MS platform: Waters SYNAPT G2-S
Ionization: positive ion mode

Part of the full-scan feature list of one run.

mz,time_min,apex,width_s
801.252,0.31,7.9e2,9
528.511,0.34,6.8e2,24
341.017,0.37,6.4e2,23
375.097,0.37,4.9e2,16
707.130,0.41,1.0e3,11
688.206,0.41,4.8e2,12
762.205,0.43,6.2e2,9
158.013,0.46,6.9e2,19
140.002,0.48,9.6e2,10
287.090,0.57,1.7e3,6
327.078,0.57,1.3e3,5
149.023,0.57,9.5e2,6
423.198,0.57,9.4e2,11
221.153,0.59,2.1e3,3
224.165,0.59,9.0e2,11
820.735,0.59,6.5e2,5
429.088,0.59,4.4e2,6
181.122,0.61,2.2e3,3
279.231,0.61,2.1e3,4
200.108,0.61,1.2e3,9
233.153,0.61,1.1e3,7
230.154,0.61,9.3e2,5
277.216,0.61,7.5e2,7
164.107,0.63,1.9e3,7
139.112,0.63,1.8e3,5
212.107,0.63,1.5e3,4
512.414,0.63,1.4e3,7
180.138,0.63,6.5e2,4
125.096,0.64,2.1e3,5
107.085,0.64,2.1e3,6
197.059,0.64,1.3e3,7
146.096,0.64,1.1e3,6
137.023,0.64,9.5e2,4
315.050,0.64,8.6e2,4
147.066,0.64,8.0e2,4
331.189,0.64,5.2e2,6
333.168,0.66,1.5e3,4
351.179,0.66,1.2e3,6
220.133,0.66,1.1e3,15
206.154,0.66,1.0e3,4
